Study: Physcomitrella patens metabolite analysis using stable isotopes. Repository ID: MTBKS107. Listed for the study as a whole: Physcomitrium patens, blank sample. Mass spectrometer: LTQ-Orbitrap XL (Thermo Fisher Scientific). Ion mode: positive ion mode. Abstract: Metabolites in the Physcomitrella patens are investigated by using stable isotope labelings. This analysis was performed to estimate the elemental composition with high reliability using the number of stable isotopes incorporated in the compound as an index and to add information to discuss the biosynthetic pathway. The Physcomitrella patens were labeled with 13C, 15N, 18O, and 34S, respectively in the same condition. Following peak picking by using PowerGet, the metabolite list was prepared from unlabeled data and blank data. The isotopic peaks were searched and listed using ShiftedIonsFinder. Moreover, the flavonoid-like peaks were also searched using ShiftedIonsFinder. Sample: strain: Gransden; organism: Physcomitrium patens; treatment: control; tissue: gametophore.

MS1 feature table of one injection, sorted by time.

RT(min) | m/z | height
31.82 | 667.296 | 2.5e5
31.86 | 233.154 | 1.7e5
31.90 | 555.092 | 4.0e5
31.97 | 323.258 | 6.6e5
31.97 | 305.248 | 3.1e5
31.97 | 364.285 | 1.7e5
31.97 | 269.226 | 1.5e5
32.01 | 257.205 | 1.4e5
32.04 | 633.415 | 4.7e5
32.04 | 402.249 | 3.2e5
32.08 | 465.233 | 2.1e5
32.08 | 482.260 | 1.6e5
32.20 | 557.240 | 1.6e5
32.28 | 484.275 | 5.7e5
32.40 | 555.092 | 3.3e5
32.48 | 287.141 | 1.4e5
32.56 | 557.108 | 1.7e5
32.64 | 299.269 | 1.6e5
32.88 | 214.180 | 2.5e5
32.88 | 343.296 | 1.6e5
32.96 | 362.217 | 5.4e5
33.16 | 407.258 | 3.7e5
33.36 | 321.242 | 3.8e5
33.36 | 303.232 | 1.4e5
33.36 | 635.271 | 1.4e5
33.44 | 372.347 | 2.5e5
33.48 | 233.111 | 1.7e5
33.48 | 360.202 | 1.5e5
33.88 | 700.334 | 3.1e5
33.92 | 128.035 | 4.0e5
33.92 | 127.998 | 3.9e5
33.92 | 127.960 | 1.9e5
33.95 | 877.713 | 4.7e5
33.99 | 863.983 | 8.2e5
33.99 | 128.072 | 3.9e5
33.99 | 877.463 | 3.0e5
33.99 | 323.258 | 2.3e5
33.99 | 287.237 | 1.9e5
34.03 | 214.253 | 3.8e5
34.07 | 380.207 | 1.4e5
34.28 | 230.248 | 2.6e5
34.46 | 285.236 | 2.3e5
34.67 | 299.201 | 1.5e5
34.87 | 497.311 | 1.3e5
34.95 | 186.091 | 2.1e5
35.02 | 651.359 | 3.1e5
35.02 | 668.385 | 2.3e5
35.02 | 633.348 | 1.6e5
35.19 | 860.485 | 5.1e5
35.19 | 860.235 | 4.1e5
35.19 | 859.984 | 2.4e5
35.19 | 127.442 | 1.9e5
35.19 | 127.405 | 1.7e5
35.19 | 873.965 | 1.4e5
35.19 | 873.714 | 1.4e5
35.32 | 546.319 | 1.9e5
35.36 | 353.269 | 1.3e5
35.41 | 302.306 | 1.7e5
35.41 | 217.159 | 1.3e5
35.49 | 235.169 | 5.6e5
35.54 | 539.322 | 3.3e5
35.54 | 273.254 | 2.1e5
35.58 | 588.366 | 1.9e5
35.65 | 199.179 | 1.3e5
35.69 | 397.354 | 7.3e5
35.69 | 287.233 | 1.7e5
35.73 | 199.183 | 1.9e5
35.73 | 273.185 | 1.7e5
35.73 | 199.177 | 1.4e5
35.73 | 233.154 | 1.4e5
35.88 | 539.322 | 2.7e5
35.92 | 181.122 | 3.8e5
36.00 | 287.237 | 2.3e5
36.08 | 617.420 | 4.2e5
36.12 | 615.405 | 2.9e5
36.16 | 223.064 | 9.0e5
36.16 | 224.063 | 1.3e5
36.24 | 235.169 | 1.4e5
36.36 | 537.306 | 1.9e5
36.36 | 555.317 | 1.7e5
36.49 | 1097.834 | 8.4e5
36.49 | 1111.815 | 2.7e5
36.49 | 677.375 | 2.4e5
36.49 | 1111.565 | 2.1e5
36.49 | 122.038 | 1.6e5
36.49 | 122.065 | 1.5e5
36.53 | 181.122 | 3.2e5
36.53 | 1463.444 | 1.6e5
36.53 | 1112.316 | 1.6e5
36.84 | 617.420 | 6.9e5
36.84 | 677.374 | 1.4e5
36.95 | 291.196 | 3.5e5
37.02 | 285.133 | 6.1e5
37.02 | 165.076 | 5.1e5
37.02 | 474.249 | 4.3e5
37.02 | 369.170 | 3.5e5
37.02 | 488.265 | 3.3e5
37.02 | 267.123 | 3.3e5
37.02 | 425.136 | 2.7e5
37.02 | 471.249 | 2.6e5
